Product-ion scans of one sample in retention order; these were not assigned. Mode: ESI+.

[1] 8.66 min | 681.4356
681.435(100)
679.420(9)
407.244(3)
389.232(8)
387.216(2)
373.236(3)
371.220(5)
351.215(3)
349.199(3)
335.260(6)
333.206(8)
331.191(4)
317.211(2)
315.195(8)

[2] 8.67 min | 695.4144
695.415(100)
693.397(2)
567.378(2)
548.435(2)
389.224(2)
388.223(4)
387.215(16)
333.200(3)
332.195(3)
331.189(17)
291.200(1)
284.186(2)
210.151(2)
116.071(2)

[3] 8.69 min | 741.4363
616.430(21)
615.429(49)
598.419(19)
597.417(55)
337.202(22)
335.259(37)
308.295(16)
306.279(28)
281.176(23)
264.169(18)
263.165(100)
235.170(22)
217.160(16)
189.165(13)

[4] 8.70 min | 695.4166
695.415(100)
693.449(4)
693.398(3)
602.475(2)
567.378(2)
566.391(2)
389.232(3)
387.216(5)
365.195(3)
333.203(4)
331.189(5)
293.212(3)
210.151(3)
116.072(4)

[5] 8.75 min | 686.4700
686.470(100)
684.453(34)
683.444(82)
682.439(6)
557.402(7)
389.231(15)
375.250(4)
351.215(4)
335.221(9)
334.208(3)
333.203(18)
297.190(5)
296.186(5)
278.177(4)

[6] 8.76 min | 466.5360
466.537(100)
342.309(10)
341.307(49)
201.054(4)
183.041(20)
155.011(22)
127.016(10)
98.985(11)

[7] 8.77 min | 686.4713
686.470(100)
684.452(20)
683.446(53)
558.410(3)
557.405(4)
391.245(6)
389.231(11)
375.254(5)
373.235(4)
335.256(5)
335.220(9)
334.207(4)
333.205(18)
296.186(4)

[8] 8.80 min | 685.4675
685.467(100)
683.449(39)
682.439(45)
557.404(3)
556.398(5)
391.244(2)
390.238(2)
389.232(7)
335.257(5)
335.219(3)
333.205(10)
331.188(2)
318.207(2)
296.186(8)

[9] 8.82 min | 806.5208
806.521(18)
714.501(10)
713.496(49)
712.494(100)
682.477(9)
681.476(19)
604.496(12)
588.484(10)
587.485(35)
586.483(80)
569.458(14)
330.242(10)
313.275(14)
274.217(22)

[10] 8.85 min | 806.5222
806.522(19)
714.497(12)
713.495(51)
712.493(100)
681.469(17)
604.492(14)
587.484(38)
586.484(89)
569.458(18)
547.438(12)
335.259(12)
330.244(15)
313.276(12)
274.215(23)

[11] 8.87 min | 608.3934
483.389(25)
482.385(73)
314.276(6)
313.274(47)
245.158(17)
244.154(100)
239.238(6)
227.146(6)
226.144(35)
201.054(9)
183.042(26)
155.010(5)
152.106(7)
124.113(13)

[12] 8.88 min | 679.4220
679.421(100)
677.460(6)
491.374(4)
423.235(4)
389.230(5)
387.213(9)
373.238(4)
371.221(11)
367.210(3)
333.202(6)
331.188(8)
317.209(5)
315.194(18)
270.318(3)

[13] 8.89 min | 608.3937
483.388(30)
482.387(62)
314.279(10)
313.275(43)
245.159(13)
244.155(100)
226.144(34)
183.041(22)
170.118(5)
155.010(7)
152.107(6)
127.015(6)
124.113(12)
107.085(5)

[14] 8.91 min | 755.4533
612.437(7)
611.433(15)
277.180(17)
185.078(4)
184.074(100)

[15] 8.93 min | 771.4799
771.480(100)
769.468(26)
753.469(10)
649.447(18)
648.435(11)
647.481(11)
647.433(23)
646.475(29)
645.473(80)
644.462(11)
643.458(27)
631.436(12)
627.461(13)
148.998(11)

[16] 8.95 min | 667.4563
667.457(100)
665.382(18)
557.383(2)
541.381(2)
540.375(10)
539.372(26)
517.389(3)
387.155(2)
374.242(3)
373.236(12)
333.244(2)
318.213(2)
317.210(12)
148.997(9)

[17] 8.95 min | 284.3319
284.332(100)
242.248(2)
102.090(2)

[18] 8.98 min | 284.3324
284.331(100)
60.046(1)

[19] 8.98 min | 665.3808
665.381(65)
557.382(9)
542.392(4)
541.387(16)
540.375(34)
539.373(100)
518.396(4)
517.391(8)
465.238(6)
387.151(8)
373.234(4)
317.210(4)
148.998(38)

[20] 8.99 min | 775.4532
775.454(67)
773.444(27)
772.485(39)
757.443(14)
650.448(47)
649.447(100)
648.430(17)
647.437(25)
646.471(32)
645.470(15)
631.439(16)
613.481(16)
533.423(20)
270.316(58)

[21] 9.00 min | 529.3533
529.352(100)
439.362(2)
336.280(1)
335.259(9)
251.128(2)
229.144(2)
201.055(1)
197.137(2)
195.100(11)
175.151(2)
145.098(2)
119.083(2)
95.086(1)

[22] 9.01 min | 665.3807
665.379(65)
663.470(6)
557.377(8)
542.391(14)
541.391(57)
540.377(39)
539.372(100)
518.398(6)
517.389(10)
387.158(8)
315.194(7)
207.138(7)
148.997(27)
147.117(7)

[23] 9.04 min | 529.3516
529.352(100)
513.389(3)
335.261(4)
251.128(2)
195.097(3)
133.103(2)
121.103(2)
95.086(3)
81.071(3)

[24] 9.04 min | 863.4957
605.474(9)
604.467(49)
603.463(100)
601.518(6)
587.469(9)
585.452(9)
507.405(5)
365.234(6)
313.275(14)
292.198(6)
291.197(37)
273.184(10)
223.133(4)

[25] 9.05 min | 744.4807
619.461(16)
605.474(12)
604.469(20)
603.464(38)
587.470(14)
507.406(13)
467.373(17)
337.275(16)
313.273(25)
309.300(27)
308.296(100)
307.283(18)
306.280(73)
291.197(18)

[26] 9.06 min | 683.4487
683.452(100)
681.433(42)
680.476(4)
680.423(5)
391.250(5)
389.230(4)
387.216(7)
373.235(3)
337.276(3)
335.220(3)
333.203(4)
331.188(7)
317.207(5)
313.276(3)

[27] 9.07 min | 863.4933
605.475(15)
604.468(45)
603.463(100)
602.527(10)
601.519(20)
588.473(20)
587.469(58)
585.454(10)
507.406(15)
313.275(26)
291.196(31)
275.200(14)
273.185(11)
223.135(9)

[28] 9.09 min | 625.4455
623.033(24)
622.030(100)
540.007(11)
477.990(4)

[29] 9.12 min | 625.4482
623.033(24)
622.030(100)
540.007(11)
477.990(4)

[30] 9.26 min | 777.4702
777.469(67)
775.454(34)
653.468(11)
652.465(44)
651.462(100)
650.449(26)
649.445(57)
465.239(4)
335.259(4)
184.074(5)
148.998(11)

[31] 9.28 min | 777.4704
777.469(68)
775.453(59)
653.463(9)
652.463(37)
651.461(96)
650.449(47)
649.445(100)
465.240(6)
184.073(6)
148.997(13)

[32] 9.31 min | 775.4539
775.455(62)
652.463(16)
651.460(51)
650.448(40)
649.446(100)
184.074(20)
148.997(13)

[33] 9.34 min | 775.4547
775.454(58)
755.545(5)
754.539(7)
652.467(7)
651.459(27)
650.449(40)
649.446(100)
184.074(55)
148.999(8)

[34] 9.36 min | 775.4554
775.454(48)
755.543(7)
754.538(14)
652.461(6)
651.457(19)
650.449(35)
649.445(76)
371.257(5)
315.233(5)
185.077(6)
184.074(100)
148.997(8)

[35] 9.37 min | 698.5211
698.517(19)
680.511(11)
606.498(8)
605.498(43)
604.496(100)
491.414(9)
409.333(10)
366.265(9)
349.238(30)
314.277(7)
313.275(43)
275.201(18)
274.216(19)
227.127(10)

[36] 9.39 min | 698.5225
698.524(13)
680.511(8)
606.501(9)
605.498(44)
604.495(100)
491.412(13)
409.331(9)
366.265(8)
349.239(24)
314.279(10)
313.275(44)
275.201(16)
274.217(16)
227.128(11)

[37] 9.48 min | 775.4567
775.453(59)
773.439(61)
652.459(9)
651.456(29)
650.448(34)
649.446(82)
648.433(43)
647.429(100)
371.259(7)
337.275(8)
335.260(8)
315.233(7)
184.073(26)
148.997(16)

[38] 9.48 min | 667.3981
667.398(54)
665.500(41)
665.438(100)
543.404(36)
542.391(16)
541.387(51)
521.441(13)
520.438(38)
333.205(15)
318.208(22)
317.209(25)
313.275(21)
274.216(14)
148.997(19)

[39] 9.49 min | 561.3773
561.379(100)
558.381(2)
541.411(2)
429.352(1)
352.321(1)
313.276(2)
306.135(1)
305.138(8)
250.112(2)
249.111(18)
231.141(2)
227.128(1)
149.074(3)
95.088(1)

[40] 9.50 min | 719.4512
717.413(25)
594.446(21)
593.443(54)
592.406(27)
591.404(60)
576.436(27)
575.433(60)
337.201(21)
313.275(36)
306.279(27)
281.175(24)
264.168(14)
263.165(100)
235.170(21)

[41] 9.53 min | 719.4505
717.412(43)
594.446(17)
593.442(47)
592.407(36)
591.404(76)
576.436(26)
575.432(63)
337.203(24)
313.275(34)
306.281(25)
281.174(19)
264.168(17)
263.165(100)
235.170(16)

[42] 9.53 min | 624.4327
622.030(100)
540.007(10)
498.426(4)
497.422(13)
477.990(4)

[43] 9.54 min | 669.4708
669.472(100)
667.456(61)
666.443(3)
541.388(4)
391.246(9)
389.231(5)
336.224(3)
335.255(4)
335.221(15)
333.204(11)

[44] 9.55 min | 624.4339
622.031(100)
540.007(10)
497.421(12)

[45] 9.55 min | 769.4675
769.465(73)
767.460(12)
649.447(7)
648.433(30)
647.430(100)
645.464(11)
644.458(27)
643.456(71)
641.439(10)
626.452(8)
625.447(18)
291.194(8)
184.073(20)
148.998(15)

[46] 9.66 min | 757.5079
755.549(6)
754.545(11)
631.494(9)
629.476(7)
613.484(6)
611.467(7)
531.404(9)
529.390(5)
491.374(7)
337.275(4)
335.260(4)
185.077(6)
184.074(100)

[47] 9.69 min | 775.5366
773.439(23)
756.553(9)
654.481(11)
653.475(34)
652.466(39)
651.461(100)
649.444(17)
648.431(19)
647.429(37)
495.407(7)
335.259(29)
261.223(8)
184.074(52)
148.997(13)

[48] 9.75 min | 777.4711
777.470(74)
775.454(13)
655.485(8)
654.478(12)
653.475(43)
652.464(39)
651.461(100)
650.447(10)
649.447(20)
593.460(8)
371.260(8)
335.258(12)
184.074(13)
148.998(15)

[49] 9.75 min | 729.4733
603.463(20)
589.449(10)
587.469(28)
571.515(11)
570.511(37)
553.505(26)
552.500(100)
534.489(19)
298.274(19)
291.196(18)
280.264(37)
277.180(9)
272.259(9)
262.254(22)

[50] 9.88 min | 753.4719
751.369(42)
750.366(69)
632.440(23)
631.435(75)
629.473(19)
628.467(39)
627.464(100)
609.453(18)
337.275(17)
335.259(13)
291.196(61)
273.187(17)
223.132(12)
184.074(22)

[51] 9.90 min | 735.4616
611.459(10)
610.456(45)
609.453(100)
349.239(9)
335.259(16)
304.264(19)
293.211(5)
276.204(10)
275.201(51)
257.190(5)
219.175(13)
149.096(7)
133.101(6)
121.101(5)

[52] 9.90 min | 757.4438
757.443(51)
741.449(5)
649.443(4)
633.444(13)
632.438(44)
631.435(100)
629.473(6)
628.466(7)
615.440(5)
291.197(5)
184.074(28)
148.998(10)

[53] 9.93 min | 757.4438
757.443(60)
741.448(4)
649.449(5)
633.507(5)
633.445(12)
632.438(45)
631.435(100)
629.475(5)
628.467(8)
531.406(7)
465.240(4)
337.274(4)
184.074(32)
148.997(9)

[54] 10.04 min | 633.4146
510.425(9)
509.420(43)
508.409(35)
507.405(100)
313.274(10)
269.176(8)
239.237(7)
195.139(5)
183.042(11)
149.131(12)
123.116(4)
95.084(4)

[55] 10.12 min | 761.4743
761.472(21)
759.458(61)
744.467(16)
743.464(35)
636.470(13)
635.463(28)
634.453(45)
633.451(100)
618.457(12)
617.455(29)
534.425(17)
339.291(12)
184.074(24)
148.997(41)

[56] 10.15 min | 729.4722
605.472(11)
604.466(45)
603.462(100)
585.452(10)
507.406(10)
365.233(9)
314.278(5)
313.274(24)
292.199(14)
291.196(63)
273.185(17)
239.238(6)
223.133(12)
183.042(13)

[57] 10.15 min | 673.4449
671.487(7)
552.501(20)
549.447(8)
548.440(36)
547.437(100)
313.277(14)
309.208(8)
253.181(5)
236.174(10)
235.170(55)
207.174(5)
183.043(9)
179.143(6)
109.065(8)

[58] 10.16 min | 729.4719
605.472(13)
604.466(43)
603.464(100)
586.457(5)
585.452(10)
507.406(6)
365.234(11)
313.274(26)
292.199(15)
291.196(73)
273.186(19)
239.237(6)
223.133(13)
183.042(15)

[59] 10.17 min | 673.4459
552.500(18)
549.444(7)
548.441(37)
547.437(100)
313.275(11)
309.207(9)
236.173(7)
235.170(50)
189.165(6)
183.042(9)
109.064(10)

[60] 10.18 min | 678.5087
554.507(7)
553.504(38)
553.430(5)
552.500(100)
549.444(6)
534.490(8)
298.275(16)
280.264(14)
262.254(7)

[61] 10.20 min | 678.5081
554.506(7)
553.503(39)
552.500(100)
534.491(9)
298.275(17)
280.265(12)
262.254(7)

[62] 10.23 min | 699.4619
696.433(5)
598.483(7)
575.463(9)
574.457(44)
573.453(100)
571.473(11)
570.424(6)
339.290(12)
309.205(9)
275.201(5)
236.173(7)
235.169(42)
183.041(9)
109.065(8)

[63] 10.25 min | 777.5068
653.502(12)
652.502(47)
651.499(100)
391.284(14)
374.277(17)
373.275(66)
371.259(15)
355.263(11)
335.258(31)
318.251(20)
317.248(84)
315.233(16)
184.073(52)
183.041(16)

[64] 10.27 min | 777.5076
653.505(12)
652.503(47)
651.499(100)
391.285(16)
374.278(18)
373.274(63)
371.259(22)
335.258(24)
318.252(19)
317.248(84)
315.233(22)
201.053(12)
184.074(33)
183.042(16)

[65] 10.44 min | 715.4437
617.455(13)
591.451(10)
590.448(41)
589.445(100)
588.471(16)
587.468(31)
313.273(12)
278.184(16)
277.180(81)
249.185(17)
231.174(11)
183.042(9)
148.998(23)
137.060(26)

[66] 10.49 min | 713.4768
589.471(10)
588.472(42)
587.469(100)
585.489(6)
349.238(10)
313.275(11)
293.212(5)
277.181(4)
276.205(10)
275.201(47)
219.175(11)
183.042(8)
149.096(6)
133.101(4)

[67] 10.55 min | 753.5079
629.512(47)
628.503(46)
627.498(98)
389.270(21)
373.274(29)
372.261(26)
371.259(96)
353.248(15)
317.249(30)
316.236(22)
315.233(100)
313.274(60)
201.052(15)
183.041(38)

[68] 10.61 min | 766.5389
642.520(5)
641.513(10)
597.483(10)
596.478(41)
595.474(100)
371.259(7)
336.262(4)
335.260(16)
315.232(5)
261.223(6)
201.053(6)
183.041(10)
121.100(5)

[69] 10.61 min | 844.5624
597.478(9)
596.477(35)
595.473(72)
335.261(6)
261.223(5)
125.082(23)
124.087(100)
123.092(11)

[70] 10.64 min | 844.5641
597.480(6)
596.478(36)
595.474(81)
335.259(6)
261.223(7)
183.040(4)
125.082(28)
124.087(100)
123.091(13)

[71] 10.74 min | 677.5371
646.514(24)
645.509(54)
605.378(5)
549.313(5)
390.274(5)
389.267(12)
347.262(5)
316.237(23)
315.232(100)
314.277(6)
313.274(30)
287.235(7)
249.186(8)
163.111(7)

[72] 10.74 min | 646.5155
646.515(15)
389.271(12)
333.244(8)
316.236(19)
315.232(100)
313.274(20)
287.237(10)
163.112(12)

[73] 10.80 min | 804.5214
681.514(8)
597.481(16)
596.477(44)
595.473(100)
335.257(10)
263.202(9)
261.220(7)
183.041(6)
135.116(5)
121.100(7)

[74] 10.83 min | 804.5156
801.552(9)
681.510(5)
597.479(11)
596.476(48)
595.474(100)
335.263(12)
263.201(11)
261.222(7)
183.042(6)
121.101(7)

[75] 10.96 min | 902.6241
902.624(100)
596.476(3)
595.466(9)
181.105(3)
180.111(5)
180.087(3)
164.082(5)

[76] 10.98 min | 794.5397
597.483(8)
596.479(37)
595.473(100)
335.256(13)
331.266(6)
261.222(7)
249.191(5)
183.037(7)
121.101(4)
74.062(9)

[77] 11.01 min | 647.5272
647.525(23)
391.286(11)
335.257(4)
318.252(19)
317.248(100)
313.275(24)
289.256(5)
165.127(15)

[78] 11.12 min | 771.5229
647.524(5)
646.513(17)
645.512(35)
644.541(4)
643.529(5)
599.499(5)
598.493(17)
597.489(34)
333.243(5)
250.189(16)
249.186(100)
201.053(4)
183.041(6)

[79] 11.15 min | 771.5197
647.521(4)
646.517(21)
645.513(35)
643.533(9)
599.490(6)
598.490(28)
597.491(53)
337.274(6)
335.260(9)
333.244(7)
250.188(17)
249.186(100)
183.042(10)
95.084(5)

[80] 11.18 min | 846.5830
844.513(5)
843.506(11)
699.568(5)
598.488(15)
597.488(63)
595.461(5)
337.277(6)
335.263(5)
263.241(8)
127.088(5)
125.083(24)
124.087(100)
123.090(31)

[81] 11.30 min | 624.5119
624.513(9)
622.031(100)
558.023(5)
540.009(10)
477.986(6)
135.118(4)

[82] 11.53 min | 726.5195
723.486(39)
601.517(10)
600.511(36)
599.507(100)
598.491(15)
597.485(27)
596.481(9)
575.500(9)
337.278(15)
263.240(11)
183.043(15)
148.997(44)
95.088(7)
81.070(7)

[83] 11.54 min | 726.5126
724.492(6)
723.487(24)
601.505(10)
600.507(29)
599.505(100)
598.489(15)
597.480(25)
575.501(11)
337.274(13)
263.234(7)
183.042(8)
163.150(5)
148.998(26)
123.117(8)

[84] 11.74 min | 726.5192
724.488(6)
723.488(19)
601.511(9)
600.507(41)
599.503(100)
598.488(6)
597.480(17)
575.495(7)
337.274(13)
335.260(5)
263.237(14)
183.042(12)
148.997(17)
135.115(5)

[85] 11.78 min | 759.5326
757.469(5)
635.408(5)
575.497(11)
574.492(42)
573.489(100)
573.409(5)
261.219(4)
183.039(8)
81.071(5)

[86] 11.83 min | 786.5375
664.457(8)
663.450(10)
608.391(8)
607.394(12)
600.517(5)
599.509(10)
574.497(4)
551.329(11)
495.272(9)
127.087(4)
126.083(5)
125.082(68)
124.087(100)
123.091(32)

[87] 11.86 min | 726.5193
723.489(15)
686.439(29)
685.437(76)
664.460(15)
608.392(16)
607.394(13)
601.511(13)
600.508(45)
599.505(100)
597.482(17)
552.331(15)
551.331(12)
183.043(11)
148.997(22)

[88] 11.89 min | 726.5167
723.489(12)
685.437(7)
601.513(8)
600.507(35)
599.505(100)
597.482(12)
575.493(5)
337.275(10)
263.237(5)
183.042(8)
148.997(11)
95.086(5)

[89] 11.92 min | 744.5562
623.493(6)
622.490(23)
621.488(87)
619.470(5)
600.506(19)
599.506(42)
574.494(28)
573.490(44)
467.258(11)
465.242(9)
239.237(5)
167.009(10)
148.998(100)
95.086(5)

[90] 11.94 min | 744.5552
623.499(5)
622.490(26)
621.489(68)
617.460(5)
600.507(19)
599.503(40)
574.495(18)
573.489(37)
467.256(12)
465.239(5)
313.272(5)
167.008(6)
148.998(100)
109.101(6)

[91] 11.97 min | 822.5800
575.498(5)
574.498(20)
573.490(48)
125.083(34)
124.086(100)
123.091(23)
101.072(13)

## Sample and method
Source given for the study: food metagenome
Acquired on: maXis
Extract: ethanol
Treatment: raw
Method: C18 RP-UHPLC, maXis Impact QTOF, positive mode
Material: brussel sprout
Dataset: Qiime2 Metabolomics Plugin - Tutorial - Categorical Data
Repository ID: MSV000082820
